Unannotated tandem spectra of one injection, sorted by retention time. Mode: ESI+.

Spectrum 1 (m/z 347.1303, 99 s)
m=123.0439;h=84
m=139.0386;h=154
m=197.0136;h=152
m=215.0260;h=70
m=233.0292;h=92
m=234.9902;h=102
m=242.0330;h=80
m=251.0388;h=78
m=257.0444;h=80
m=347.1306;h=999

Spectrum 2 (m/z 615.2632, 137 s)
m=453.2086;h=999
m=454.2138;h=199
m=615.2612;h=499

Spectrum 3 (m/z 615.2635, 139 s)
m=453.2099;h=999
m=454.2125;h=245
m=615.2629;h=619

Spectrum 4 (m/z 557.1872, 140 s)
m=287.0775;h=22
m=425.1407;h=165
m=426.1432;h=40
m=557.1856;h=999

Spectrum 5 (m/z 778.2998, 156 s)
m=133.0507;h=140
m=202.1081;h=296
m=220.1183;h=999
m=352.1612;h=588
m=382.1728;h=673
m=383.1743;h=190
m=514.2155;h=441
m=646.2576;h=329
m=647.2548;h=197
m=778.3011;h=381

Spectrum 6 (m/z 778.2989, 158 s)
m=202.1088;h=281
m=220.1190;h=999
m=352.1613;h=765
m=353.1666;h=147
m=382.1725;h=864
m=403.1552;h=185
m=514.2155;h=487
m=646.2596;h=360
m=647.2632;h=145
m=778.2996;h=397

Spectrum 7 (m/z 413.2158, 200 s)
m=85.0284;h=62
m=103.0755;h=74
m=127.0388;h=156
m=145.0498;h=69
m=411.1992;h=131
m=413.2137;h=999

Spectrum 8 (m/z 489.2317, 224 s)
m=335.0933;h=122
m=487.2167;h=424
m=489.2292;h=999

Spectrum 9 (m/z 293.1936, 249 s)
m=72.0791;h=112
m=120.0799;h=145
m=189.0812;h=104
m=207.0902;h=112
m=212.0961;h=311
m=230.1060;h=979
m=231.1085;h=163
m=248.1169;h=999
m=249.1189;h=137
m=257.1163;h=159

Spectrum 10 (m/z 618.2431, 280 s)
m=306.1356;h=154
m=324.1472;h=999
m=325.1488;h=193
m=326.1450;h=303
m=455.9860;h=125
m=477.9901;h=256
m=486.2018;h=350
m=488.1998;h=145
m=540.0066;h=713
m=558.0179;h=225

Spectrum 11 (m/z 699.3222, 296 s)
m=373.2014;h=96
m=375.2126;h=200
m=376.2109;h=55
m=475.2693;h=51
m=535.2532;h=94
m=537.2682;h=999
m=538.2714;h=265
m=539.2856;h=73
m=697.3406;h=67
m=699.3234;h=573

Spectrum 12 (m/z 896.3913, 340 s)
m=261.0378;h=65
m=280.2633;h=95
m=298.2751;h=999
m=299.2781;h=233
m=558.3019;h=142
m=734.3373;h=295
m=735.3419;h=139
m=736.3516;h=49
m=896.3945;h=238

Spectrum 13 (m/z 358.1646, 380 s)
m=131.0024;h=237
m=147.0309;h=224
m=149.0119;h=433
m=156.0363;h=999
m=158.9960;h=227
m=167.0233;h=284
m=228.0585;h=256
m=317.1803;h=244
m=335.1899;h=261
m=358.1650;h=247

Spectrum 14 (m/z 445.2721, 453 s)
m=98.9846;h=290
m=133.0986;h=43
m=155.0107;h=999
m=183.0416;h=780

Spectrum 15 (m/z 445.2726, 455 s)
m=98.9843;h=191
m=135.1163;h=44
m=147.1175;h=48
m=155.0106;h=999
m=183.0416;h=577

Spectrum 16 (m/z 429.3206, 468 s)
m=149.1341;h=62
m=175.1526;h=40
m=205.1579;h=110
m=206.1638;h=56
m=207.1763;h=44
m=429.3204;h=999

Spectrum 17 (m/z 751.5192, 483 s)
m=247.2105;h=29
m=313.2783;h=30
m=337.1013;h=24
m=749.5228;h=25
m=751.5187;h=999

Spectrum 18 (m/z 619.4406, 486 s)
m=331.9535;h=40
m=393.9721;h=91
m=413.9763;h=67
m=415.9732;h=71
m=455.9906;h=56
m=475.9920;h=89
m=477.9898;h=170
m=540.0066;h=419
m=558.0159;h=153
m=619.4404;h=999

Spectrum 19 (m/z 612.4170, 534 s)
m=612.4162;h=999

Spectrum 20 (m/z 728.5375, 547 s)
m=95.0869;h=101
m=109.1025;h=93
m=183.0426;h=99
m=337.2771;h=186
m=339.2911;h=76
m=599.5064;h=745
m=600.5108;h=335
m=601.5215;h=999
m=602.5221;h=328
m=603.5284;h=108

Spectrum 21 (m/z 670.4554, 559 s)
m=155.0067;h=32
m=263.2364;h=50
m=447.2976;h=33
m=575.5070;h=262
m=576.5101;h=87
m=667.4016;h=73
m=670.4568;h=999

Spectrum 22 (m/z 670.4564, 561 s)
m=575.5043;h=254
m=576.5067;h=80
m=667.4070;h=80
m=670.4532;h=999

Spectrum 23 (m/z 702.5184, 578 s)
m=183.0409;h=71
m=239.2383;h=74
m=263.2383;h=56
m=313.2745;h=97
m=337.2746;h=60
m=384.3268;h=208
m=401.3508;h=56
m=575.5032;h=999
m=576.5074;h=383
m=577.5099;h=92

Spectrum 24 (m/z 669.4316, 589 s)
m=575.5023;h=346
m=646.4240;h=112
m=646.9421;h=74
m=647.4316;h=48
m=667.4037;h=141
m=669.4298;h=999

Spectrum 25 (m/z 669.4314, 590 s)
m=575.5065;h=297
m=576.5087;h=46
m=646.4243;h=74
m=646.9355;h=67
m=667.4015;h=183
m=669.4287;h=999

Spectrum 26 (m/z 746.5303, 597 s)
m=117.0910;h=160
m=148.9971;h=836
m=308.2944;h=999
m=309.3011;h=186
m=599.5006;h=188
m=601.5178;h=383
m=602.5234;h=335
m=603.5351;h=153
m=621.4874;h=381
m=623.5032;h=292

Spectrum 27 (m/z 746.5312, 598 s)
m=148.9974;h=834
m=308.2954;h=999
m=309.2984;h=350
m=599.5057;h=146
m=600.5045;h=114
m=601.5206;h=424
m=602.5213;h=349
m=621.4886;h=360
m=622.4908;h=142
m=623.4964;h=301

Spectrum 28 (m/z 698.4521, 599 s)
m=183.0418;h=63
m=263.2382;h=62
m=313.2764;h=78
m=337.2731;h=57
m=575.5048;h=999
m=576.5085;h=275
m=597.4821;h=48
m=599.5035;h=52
m=601.5193;h=54
m=698.4526;h=351

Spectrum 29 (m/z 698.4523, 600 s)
m=183.0424;h=74
m=239.2372;h=50
m=263.2370;h=78
m=313.2757;h=93
m=337.2729;h=64
m=575.5046;h=999
m=576.5086;h=280
m=599.5045;h=51
m=601.5190;h=49
m=698.4516;h=226

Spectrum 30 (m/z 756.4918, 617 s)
m=184.0732;h=999
m=337.1661;h=53
m=575.5049;h=91
m=627.5323;h=57
m=756.4943;h=551

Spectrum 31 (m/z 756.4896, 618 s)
m=184.0734;h=999
m=337.1724;h=49
m=575.4987;h=149
m=627.5344;h=44
m=733.4916;h=45
m=733.9861;h=41
m=756.4926;h=999

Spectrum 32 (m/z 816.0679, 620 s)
m=184.0736;h=999
m=185.0779;h=62
m=631.5654;h=40
m=814.5482;h=79
m=816.0637;h=767

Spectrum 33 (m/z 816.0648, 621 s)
m=184.0735;h=999
m=185.0758;h=65
m=814.5521;h=93
m=816.0621;h=771

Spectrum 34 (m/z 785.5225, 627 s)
m=184.0734;h=999
m=185.0756;h=63
m=599.5041;h=75
m=601.5200;h=76
m=785.5141;h=650

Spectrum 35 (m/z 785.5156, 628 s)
m=184.0732;h=999
m=185.0752;h=65
m=599.5016;h=100
m=601.5240;h=97
m=602.5214;h=43
m=785.5147;h=859

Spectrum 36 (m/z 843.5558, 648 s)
m=175.1308;h=21
m=475.2905;h=27
m=533.3318;h=30
m=534.3327;h=26
m=599.5085;h=21
m=649.4110;h=21
m=707.4545;h=27
m=841.5782;h=23
m=841.9190;h=48
m=843.5547;h=999

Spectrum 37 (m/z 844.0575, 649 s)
m=417.2420;h=35
m=475.2818;h=37
m=533.3242;h=32
m=591.3671;h=25
m=649.4210;h=37
m=708.4364;h=28
m=841.5929;h=43
m=841.9093;h=70
m=842.2578;h=30
m=844.0577;h=999

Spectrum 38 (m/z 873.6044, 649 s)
m=117.0918;h=39
m=175.1338;h=71
m=215.1411;h=31
m=447.2994;h=29
m=505.3394;h=43
m=563.3853;h=29
m=871.4096;h=45
m=873.6046;h=999

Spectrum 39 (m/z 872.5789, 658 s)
m=341.2024;h=22
m=475.2858;h=32
m=533.3323;h=25
m=591.3797;h=22
m=649.4109;h=40
m=707.4510;h=24
m=765.5129;h=38
m=823.5455;h=24
m=870.1087;h=28
m=872.5775;h=999

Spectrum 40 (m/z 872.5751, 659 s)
m=87.0458;h=24
m=200.1203;h=24
m=229.1449;h=23
m=475.2917;h=46
m=533.3340;h=31
m=591.3653;h=19
m=649.4185;h=23
m=707.4279;h=23
m=823.5434;h=22
m=872.5768;h=999

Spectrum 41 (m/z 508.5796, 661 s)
m=506.5690;h=28
m=508.5823;h=999

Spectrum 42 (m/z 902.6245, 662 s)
m=215.1455;h=35
m=447.2925;h=43
m=563.3786;h=42
m=679.4638;h=39
m=795.5414;h=52
m=902.6243;h=999

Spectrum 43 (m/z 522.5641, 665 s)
m=270.2780;h=41
m=270.3212;h=31
m=271.2899;h=19
m=298.3136;h=52
m=520.5785;h=120
m=522.5632;h=999

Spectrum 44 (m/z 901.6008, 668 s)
m=200.1207;h=35
m=417.2472;h=57
m=475.2888;h=48
m=533.3326;h=47
m=591.3806;h=35
m=707.4562;h=27
m=765.4999;h=34
m=899.1167;h=34
m=899.6234;h=49
m=901.5974;h=999

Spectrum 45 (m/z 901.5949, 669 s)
m=261.1703;h=23
m=417.2418;h=24
m=475.2914;h=32
m=533.3390;h=35
m=591.3727;h=26
m=649.4091;h=30
m=708.4570;h=30
m=765.5004;h=30
m=899.1072;h=28
m=901.5967;h=999

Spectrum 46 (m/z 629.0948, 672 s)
m=117.0926;h=44
m=447.2903;h=53
m=494.5791;h=57
m=505.3382;h=52
m=525.3591;h=42
m=585.5360;h=70
m=626.3006;h=41
m=629.0942;h=999

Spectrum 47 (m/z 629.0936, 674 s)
m=447.2891;h=39
m=494.5621;h=66
m=621.4093;h=32
m=629.0942;h=999

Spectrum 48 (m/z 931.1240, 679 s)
m=87.0435;h=34
m=157.1245;h=28
m=200.1194;h=42
m=417.2447;h=39
m=475.2837;h=29
m=533.3323;h=32
m=707.4563;h=32
m=928.1394;h=27
m=928.6469;h=38
m=931.1196;h=999

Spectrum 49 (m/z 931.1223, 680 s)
m=417.2486;h=25
m=475.2835;h=37
m=533.3267;h=35
m=591.3725;h=61
m=649.4147;h=38
m=707.4538;h=25
m=928.1438;h=31
m=928.6375;h=29
m=929.1572;h=24
m=931.1210;h=999

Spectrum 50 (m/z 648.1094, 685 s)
m=337.1035;h=58
m=389.2558;h=32
m=447.2931;h=36
m=621.4185;h=38
m=648.1070;h=999

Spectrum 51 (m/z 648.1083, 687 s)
m=337.1051;h=57
m=380.2486;h=22
m=438.2851;h=26
m=505.3423;h=26
m=621.4150;h=36
m=632.4205;h=23
m=641.4344;h=22
m=648.1047;h=999

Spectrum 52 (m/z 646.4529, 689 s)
m=313.1994;h=512
m=337.1088;h=573
m=380.2379;h=804
m=389.2496;h=774
m=409.2739;h=603
m=438.2833;h=847
m=438.7840;h=566
m=447.2915;h=999
m=467.3091;h=591
m=643.6212;h=719

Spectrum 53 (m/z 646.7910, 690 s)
m=337.1043;h=500
m=389.2530;h=999
m=409.2679;h=434
m=417.2433;h=495
m=438.2914;h=644
m=447.2931;h=658
m=467.3080;h=565
m=505.3400;h=401
m=621.4218;h=425
m=633.0992;h=448

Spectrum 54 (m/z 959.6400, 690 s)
m=175.1350;h=33
m=186.1228;h=35
m=200.1194;h=47
m=206.1370;h=38
m=533.3318;h=45
m=649.4167;h=34
m=823.5468;h=50
m=957.1550;h=37
m=957.6566;h=42
m=959.6376;h=999

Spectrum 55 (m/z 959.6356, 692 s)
m=87.0393;h=30
m=99.0802;h=29
m=475.2845;h=32
m=592.3775;h=27
m=649.4077;h=26
m=765.5021;h=23
m=823.5323;h=24
m=957.1654;h=23
m=957.6641;h=32
m=959.6418;h=999

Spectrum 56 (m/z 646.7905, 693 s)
m=380.2455;h=520
m=423.2570;h=509
m=505.3438;h=666
m=539.3418;h=666
m=563.3735;h=569
m=621.4197;h=672
m=632.0873;h=630
m=632.4274;h=999
m=632.7617;h=654
m=643.4443;h=587

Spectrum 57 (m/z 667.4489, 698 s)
m=666.7726;h=314
m=667.1018;h=372
m=667.4480;h=869
m=667.5334;h=55
m=667.7875;h=999

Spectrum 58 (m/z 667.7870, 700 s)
m=496.3365;h=32
m=667.7882;h=999

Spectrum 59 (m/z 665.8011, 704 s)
m=389.2490;h=598
m=409.2795;h=999
m=417.2519;h=577
m=438.2843;h=633
m=495.2694;h=647
m=505.3315;h=633
m=510.5570;h=577
m=622.4338;h=584
m=651.4364;h=809
m=663.4617;h=788

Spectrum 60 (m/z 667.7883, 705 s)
m=409.2607;h=20
m=438.2847;h=16
m=447.2897;h=16
m=496.3199;h=16
m=505.3387;h=16
m=621.4159;h=25
m=651.4319;h=25
m=651.7766;h=17
m=652.1072;h=21
m=667.7883;h=999

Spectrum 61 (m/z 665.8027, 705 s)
m=136.0603;h=530
m=438.2889;h=999
m=447.2930;h=734
m=496.3362;h=568
m=510.5609;h=536
m=525.3533;h=480
m=563.3760;h=563
m=651.4315;h=773
m=652.1015;h=668
m=663.5112;h=563

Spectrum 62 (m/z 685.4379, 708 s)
m=683.4409;h=15
m=685.4373;h=999

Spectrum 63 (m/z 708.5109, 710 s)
m=439.1982;h=92
m=495.2660;h=739
m=496.2713;h=231
m=551.3312;h=848
m=552.3314;h=363
m=553.3380;h=92
m=607.3925;h=999
m=608.3919;h=380
m=663.4547;h=769
m=664.4551;h=337

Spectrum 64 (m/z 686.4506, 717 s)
m=423.2674;h=35
m=670.7781;h=45
m=671.1104;h=45
m=671.4474;h=46
m=684.3906;h=33
m=686.4500;h=999

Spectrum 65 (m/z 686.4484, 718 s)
m=389.2447;h=34
m=438.2751;h=35
m=452.2790;h=37
m=563.4974;h=34
m=649.4250;h=44
m=670.7766;h=40
m=671.1121;h=53
m=686.4511;h=999

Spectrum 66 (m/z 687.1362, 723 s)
m=351.2269;h=19
m=380.2537;h=18
m=409.2704;h=41
m=438.2895;h=19
m=496.3203;h=17
m=505.3453;h=20
m=525.3610;h=17
m=671.4487;h=18
m=685.4392;h=120
m=687.1359;h=999

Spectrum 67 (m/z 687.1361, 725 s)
m=389.2531;h=19
m=447.2936;h=21
m=467.3145;h=31
m=496.3345;h=20
m=670.7903;h=15
m=685.4380;h=144
m=687.1346;h=999

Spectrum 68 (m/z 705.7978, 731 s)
m=481.3062;h=52
m=576.5147;h=53
m=690.4614;h=52
m=705.8003;h=999

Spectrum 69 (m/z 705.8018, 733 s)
m=475.2899;h=47
m=690.1299;h=87
m=690.4640;h=66
m=690.8035;h=52
m=705.8008;h=999

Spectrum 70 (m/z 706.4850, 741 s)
m=149.0007;h=39
m=438.7859;h=29
m=563.3793;h=27
m=706.4822;h=999

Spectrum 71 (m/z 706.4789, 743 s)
m=705.4681;h=91
m=705.8005;h=95
m=706.1470;h=769
m=706.2348;h=25
m=706.4832;h=999
m=706.8151;h=705

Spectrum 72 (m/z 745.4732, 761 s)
m=148.9972;h=110
m=170.9813;h=61
m=325.2089;h=71
m=443.2531;h=49
m=467.2506;h=129
m=489.2336;h=125
m=599.5031;h=72
m=621.4943;h=123
m=623.5009;h=76
m=745.4756;h=999

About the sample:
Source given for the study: food metagenome
Mass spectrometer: maXis
Material: food
Method: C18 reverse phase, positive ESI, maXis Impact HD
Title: GFOP - Food - Plate1-26;28
